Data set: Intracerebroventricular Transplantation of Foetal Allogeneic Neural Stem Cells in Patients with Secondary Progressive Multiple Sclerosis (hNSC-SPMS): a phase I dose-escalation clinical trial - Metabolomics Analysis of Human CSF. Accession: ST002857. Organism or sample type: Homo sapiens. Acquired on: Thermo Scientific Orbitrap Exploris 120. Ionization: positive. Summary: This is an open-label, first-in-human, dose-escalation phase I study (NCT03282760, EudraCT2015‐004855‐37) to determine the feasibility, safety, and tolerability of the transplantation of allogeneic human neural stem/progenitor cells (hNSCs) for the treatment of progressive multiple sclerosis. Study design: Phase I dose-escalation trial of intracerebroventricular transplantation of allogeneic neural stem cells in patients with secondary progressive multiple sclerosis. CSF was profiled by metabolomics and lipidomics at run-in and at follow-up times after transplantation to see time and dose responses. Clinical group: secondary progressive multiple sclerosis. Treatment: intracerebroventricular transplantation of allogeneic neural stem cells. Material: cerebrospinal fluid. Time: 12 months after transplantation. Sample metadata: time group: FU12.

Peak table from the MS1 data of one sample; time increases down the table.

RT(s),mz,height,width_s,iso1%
54,335.9775,5.4e5,1,-
54,307.0832,4.7e5,1,-
54,262.1285,4.1e5,1,-
54,229.1547,3.5e5,1,-
54,157.0131,3.2e5,1,-
54,409.0195,3.2e5,1,-
54,159.0277,3.1e5,1,-
54,133.0319,2.4e5,1,-
54,460.9627,2.3e5,1,-
54,139.0026,2.1e5,1,-
54,292.9590,2.0e5,1,-
54,233.9821,2.0e5,2,-
54,152.0473,1.9e5,14,-
54,307.0241,1.8e5,1,-
54,282.9303,1.7e5,1,-
54,429.0252,1.6e5,1,-
54,123.0554,1.5e5,2,-
54,306.9860,1.5e5,1,-
54,269.9696,1.5e5,2,-
54,144.4937,1.5e5,1,-
54,295.9742,1.2e5,1,-
54,225.9798,1.2e5,1,-
54,328.9833,1.1e5,1,-
54,297.9713,9.4e4,2,-
54,262.9977,9.3e4,1,-
54,291.9875,9.2e4,1,-
54,286.9832,9.0e4,2,-
54,491.8923,8.1e4,1,-
54,224.1281,8.0e4,4,-
54,338.9856,6.7e4,1,-
55,285.9848,5.9e5,1,-
55,236.9982,3.6e5,2,-
55,246.9534,3.4e5,1,-
55,113.0348,2.6e5,1,-
55,291.9760,2.5e5,1,-
55,241.1546,2.3e5,1,-
55,145.5128,2.1e5,1,-
55,253.2162,2.1e5,68,-
55,205.0287,2.0e5,1,-
55,165.0070,1.9e5,2,-
55,153.4990,1.5e5,1,-
55,154.5180,1.5e5,1,-
55,290.9783,1.1e5,1,-
55,344.9208,7.5e4,1,-
55,174.0341,7.3e4,4,-
55,125.0711,7.0e4,2,-
55,291.9512,6.4e4,5,-
55,344.9304,6.2e4,1,-
55,427.0170,5.9e4,1,-
55,492.9002,5.7e4,1,-
55,202.0291,5.5e4,3,-
55,171.1016,5.0e4,11,-
55,268.1041,7.5e5,1,-
55,250.0380,2.4e5,2,-
55,136.0757,2.2e5,1,-
55,260.9724,1.7e5,1,-
55,219.9665,1.5e5,3,-
55,147.0441,1.3e5,1,-
55,375.9963,1.2e5,1,-
55,99.0443,1.1e5,57,-
55,126.0551,1.1e5,68,-
55,96.0446,1.0e5,2,-
55,76.0393,9.2e4,12,-
55,201.9558,7.4e4,4,-
55,133.0496,7.2e4,11,-
55,101.0114,6.8e4,3,-
55,173.0807,6.4e4,9,-
55,293.2085,5.4e4,11,-
55,391.1094,4.8e4,3,-
55,114.0551,2.8e5,4,-
55,133.5148,2.7e5,1,-
55,261.0581,1.8e5,4,-
55,229.9746,1.6e5,2,-
55,162.0761,1.5e5,2,-
55,171.1128,9.1e4,1,-
55,303.2530,8.5e4,59,-
55,123.0442,7.8e4,3,-
55,271.0012,7.6e4,1,-
55,119.0293,7.0e4,3,-
55,240.9871,5.2e4,5,-
55,98.0160,5.1e4,4,-
56,373.0981,3.1e5,68,-
56,169.0971,5.4e4,6,-
56,132.0656,2.2e5,2,-
56,154.0475,2.2e5,2,-
56,389.1119,1.4e5,66,-
56,519.1391,2.5e5,68,-
56,480.1574,1.0e5,55,-
56,305.0980,3.3e5,4,12
56,148.0604,8.2e4,2,-
56,200.5255,6.3e4,1,-
56,189.0174,5.4e4,5,-
56,142.9665,5.1e4,7,-
56,86.0602,5.0e4,17,-
57,327.0799,1.2e5,3,-
57,190.9875,9.3e4,8,-
57,191.0550,6.7e4,2,-
57,98.0162,6.1e4,4,-
57,99.5143,6.0e4,3,-
57,87.5052,5.4e4,4,-
57,229.0319,5.4e4,4,-
57,89.0109,5.1e4,2,-
57,90.5071,2.9e5,7,-
58,170.9816,5.1e4,8,-
58,449.2941,8.6e4,25,-
58,90.5070,2.8e5,1,-
58,87.5057,5.5e4,9,-
59,332.2877,3.2e5,68,-
59,279.2319,8.4e4,58,-
59,160.9718,4.6e4,7,-
59,237.2213,1.3e5,67,-
59,298.0816,8.1e4,58,-
59,113.5281,6.6e4,24,-
59,168.0134,5.0e4,9,-
59,314.2771,1.6e5,67,-
60,120.0809,2.8e5,3,-
60,281.2475,1.6e5,68,-
60,78.5004,5.1e4,8,-
60,360.3190,8.9e4,58,-
60,224.0632,1.3e5,66,-
60,372.1005,4.1e5,68,-
60,101.0599,6.3e4,3,-
61,448.2907,3.3e5,58,-
62,98.0161,6.9e4,3,-
62,160.9715,4.6e4,5,-
62,173.0803,6.6e4,1,-
62,197.9848,3.1e5,6,-
62,355.0699,1.5e5,66,-
62,155.0815,5.6e4,12,-
63,313.2738,7.3e5,68,-
63,265.2526,9.7e4,57,-
63,101.0114,5.3e4,12,-
63,463.1308,8.1e5,64,-
63,149.0449,1.1e5,56,-
63,244.9981,5.8e4,9,-
64,153.0659,1.1e5,6,-
64,668.1775,7.5e4,65,-
64,204.9794,4.7e4,5,-
64,81.5206,2.7e5,48,-
64,464.1304,2.8e5,59,-
64,446.1196,2.0e5,68,-
64,391.0912,1.0e5,58,-
64,218.1387,9.5e4,4,-
65,119.0295,9.4e4,8,-
65,100.0141,1.5e5,38,-
65,98.0161,6.7e4,4,-
66,113.0295,5.6e4,16,-
66,71.0290,5.6e4,16,-
66,89.0109,5.1e4,7,-
66,90.5071,3.6e5,8,-
66,98.0162,9.0e4,3,-
66,129.0660,7.3e4,8,-
66,299.0793,5.6e4,59,-
66,200.0004,1.3e5,58,-
66,109.1014,6.1e4,57,-
67,112.0181,4.7e5,12,-
67,119.0294,8.4e4,1,-
67,241.2162,7.4e4,65,-
67,101.0599,6.3e4,5,-
67,308.8579,5.9e4,21,-
67,211.9406,5.3e4,48,-
67,341.3051,1.3e5,66,29
67,204.0267,1.1e5,6,-
67,239.2006,4.7e4,61,-
67,217.9567,1.3e5,5,-
67,189.9617,5.3e4,7,-
67,191.9621,5.1e4,17,-
68,194.0424,5.9e4,7,-
68,174.9567,4.9e4,16,-
68,232.9801,4.0e5,7,-
68,90.5070,3.7e5,2,-
68,330.1629,1.4e5,68,-
68,115.9642,1.4e5,18,-
68,447.1166,1.4e5,68,33
68,119.0293,7.0e4,2,-
68,204.9852,6.4e4,6,-
68,669.1752,5.6e4,31,-
68,296.0380,5.5e4,14,-
68,171.1016,5.1e4,2,-
68,594.1584,9.2e4,67,-
68,176.0318,5.0e4,8,-
69,73.5318,1.4e5,7,-
69,555.1763,9.0e4,61,-
69,374.0975,6.2e4,62,-
69,101.5090,1.4e5,41,-
69,745.1545,5.2e4,48,-
69,116.0528,2.1e5,8,-
69,465.1271,1.8e5,61,-
69,269.1384,1.2e5,68,-
69,521.1356,8.3e4,42,-
69,217.0343,6.6e4,32,-
69,128.9044,5.8e4,59,-
69,171.1016,4.8e4,9,-
70,297.0825,3.7e5,67,-
70,101.0116,5.4e4,15,-
70,158.9861,4.8e4,34,-
70,298.2458,6.0e4,44,-
70,90.5070,3.4e5,2,-
70,554.1762,2.1e5,62,-
70,234.9471,1.4e5,38,-
70,125.5356,4.6e4,19,-
70,556.1728,6.9e4,38,-
70,112.5196,5.3e4,3,-
70,255.1955,4.9e4,12,-
71,153.1274,4.8e4,63,-
71,87.5054,4.7e4,2,-
71,98.0162,8.5e4,5,-
72,130.9046,6.2e4,38,-
72,119.0294,9.6e4,2,-
72,225.0604,8.6e4,65,-
72,234.1319,5.1e4,14,-
72,83.0856,4.6e4,36,-
73,70.0125,1.4e5,34,-
73,187.1263,5.8e4,66,-
73,112.5197,5.1e4,3,-
73,284.2948,5.1e4,62,-
73,119.0295,8.7e4,2,-
74,300.2614,8.0e4,43,-
74,101.0199,5.2e4,32,-
74,91.0060,7.5e4,20,-
74,151.0754,6.4e4,54,-
74,385.3467,5.2e4,2,-
74,68.9935,5.1e5,20,-
74,90.5071,3.7e5,5,-
74,119.0294,9.4e4,2,-
74,113.0599,7.9e4,58,-
74,113.0295,6.1e4,5,-
74,466.1276,5.2e4,39,-
75,158.0029,4.1e5,28,-
75,89.0109,6.0e4,11,-
75,273.0969,1.4e5,68,-
75,87.5058,5.4e4,6,-
76,143.0396,9.3e4,45,-
76,109.5155,4.8e4,10,-
76,185.9832,6.8e4,7,-
76,269.2475,6.0e4,64,-
77,90.5071,3.5e5,6,-
77,197.1172,4.7e4,22,-
77,270.2145,6.4e4,59,-
77,98.0160,5.7e4,2,-
77,148.0185,5.8e4,34,-
77,255.2319,3.4e5,68,-
78,341.2687,1.0e5,60,-
78,98.0158,6.2e4,4,-
78,112.5197,5.8e4,2,-
78,119.0295,9.7e4,5,-
78,173.0807,6.9e4,43,-
78,630.1924,6.4e4,49,42
79,157.0859,7.5e4,48,-
79,88.0043,6.2e4,11,-
79,113.0295,6.0e4,6,-
79,101.0117,5.6e4,10,-
79,241.8839,4.9e4,37,-
79,185.9633,4.7e4,8,-
80,125.9864,9.0e4,57,-
80,172.0055,1.0e5,39,-
80,595.1559,5.9e4,60,-
80,119.5280,9.9e4,21,-
80,120.0237,7.0e4,38,-
81,112.9670,7.8e4,43,-
81,143.9590,5.4e4,35,-
81,84.0809,1.1e5,13,-
81,508.1887,6.6e4,32,-
81,119.0294,9.6e4,3,-
81,367.1500,8.8e4,8,-
82,159.9648,5.8e4,21,-
82,223.0637,7.5e5,68,-
83,131.9037,5.5e4,60,-
83,262.0921,5.0e4,11,-
83,184.9855,2.5e5,37,-
83,167.0554,1.8e5,58,-
83,257.2475,9.6e4,26,-
83,184.4854,4.6e4,10,-
84,343.2116,3.4e5,68,-
84,201.9909,9.7e4,61,-
84,257.2669,4.8e4,48,-
84,130.0080,9.1e4,36,-
84,299.0618,1.1e5,55,-
84,176.0134,8.4e4,28,-
84,109.5155,4.9e4,18,-
84,74.0600,4.8e4,21,-
84,158.0029,4.0e5,22,-
84,595.1375,8.4e4,58,-
85,90.5071,3.3e5,4,-
85,234.9566,7.3e4,34,-
85,172.0184,6.1e4,33,-
85,95.0857,5.5e4,51,-
85,195.0876,9.6e4,67,-
85,161.9696,6.8e4,57,-
85,113.0295,5.5e4,5,-
85,121.0843,4.6e4,8,-
86,98.0161,7.8e4,7,-
86,188.0005,1.2e5,37,-
86,68.9935,5.1e5,33,-
86,405.2385,1.8e5,68,-
86,91.5048,1.4e5,51,-
86,154.9669,8.1e4,47,-
86,160.9725,6.0e4,28,-
86,224.0670,5.7e4,65,-
86,91.0277,5.1e4,12,-
86,120.0809,4.6e5,14,-
86,100.0114,2.7e5,61,-
86,157.9738,1.1e5,51,-
86,119.0294,9.5e4,4,-
86,183.9856,9.2e4,54,-
87,101.0963,1.5e5,52,-
87,97.9689,5.5e4,21,-
87,79.0179,2.0e5,51,-
87,225.2213,5.0e4,37,-
88,227.2006,5.0e4,59,-
88,125.5356,4.6e4,10,-
88,119.0294,9.6e4,2,-
88,129.9790,6.6e4,22,-
88,101.0115,5.2e4,10,-
88,113.0294,4.8e4,2,-
89,170.0964,1.7e5,68,-
89,259.8943,5.2e4,37,-
89,173.1172,5.8e4,54,-
89,135.0805,6.1e4,28,-
89,105.0164,5.4e4,14,-
89,111.5302,5.4e4,36,-
90,87.0806,2.0e5,51,-
90,628.1952,1.6e5,64,-
90,327.2531,7.4e4,44,-
90,146.0529,5.9e4,52,-
90,125.0711,5.2e4,24,-
90,183.9885,2.2e5,55,-
90,160.9644,1.1e5,58,-
90,98.0162,8.2e4,5,-
90,99.5144,6.9e4,4,-
90,120.0890,5.8e4,56,-
90,78.5003,5.1e4,10,-
90,112.5279,5.8e5,54,-
90,193.9300,1.2e5,46,-
91,119.5174,5.7e4,43,-
91,359.3157,3.3e5,68,-
91,107.0199,1.9e5,37,-
91,142.9591,9.1e4,49,-
91,121.0649,3.9e5,59,-
91,283.2632,3.5e5,60,-
91,287.8889,2.5e5,34,-
91,143.9590,6.3e4,19,-
91,110.5417,5.6e4,29,-
91,119.0294,8.6e4,1,-
91,267.2683,6.4e4,25,-
91,113.0294,4.7e4,4,-
92,153.9485,1.3e5,54,-
92,629.1956,8.7e4,62,-
92,98.0162,8.5e4,8,-
92,702.2141,6.0e4,60,-
93,90.5071,3.1e5,1,-
93,184.9855,3.0e5,24,-
93,119.0294,9.1e4,2,-
93,78.9990,7.0e4,14,-
93,149.9528,3.3e5,55,-
93,456.1682,9.1e4,50,-
93,169.9603,8.5e4,42,-
94,239.2369,1.4e5,56,-
94,113.0295,5.1e4,7,-
94,186.9809,1.1e5,54,-
94,155.1067,8.7e4,59,-
94,87.0441,8.6e4,55,-
94,197.0008,6.1e4,26,-
94,90.5070,3.2e5,2,-
94,89.0084,2.1e5,7,-
94,77.0011,7.6e4,9,-
95,98.0138,3.5e5,55,-
95,86.0064,9.4e4,16,-
95,100.0759,3.6e5,54,-
95,140.9618,7.6e4,25,-
95,139.9633,2.3e5,60,-
95,151.9497,1.8e5,55,-
95,87.5058,5.1e4,10,-
95,466.1279,4.7e4,5,-
96,119.0294,9.5e4,3,-
96,112.0395,5.0e4,49,-
96,142.9619,1.3e5,59,-
96,305.8995,7.6e4,27,-
96,86.5057,5.9e4,6,-
96,282.9104,6.3e4,44,-
96,189.9798,6.0e4,36,-
96,180.9898,2.2e5,60,15
96,263.2370,6.5e4,56,-
96,355.2844,5.6e4,31,-
97,162.9981,5.0e4,33,-
97,313.2374,5.3e4,63,-
97,181.9882,5.5e4,44,-
97,119.0857,5.1e5,62,-
98,90.5071,3.0e5,5,-
98,107.0199,1.8e5,13,-
98,333.0475,5.0e4,7,-
98,101.0118,5.1e4,5,-
99,441.1886,9.0e4,33,-
99,185.1171,4.6e4,28,-
99,157.0858,8.1e4,2,-
100,119.0295,1.1e5,4,-
100,91.0277,5.3e4,13,-
100,103.0392,2.0e5,55,-
100,167.9634,1.2e5,56,-
100,98.0162,5.1e4,2,-
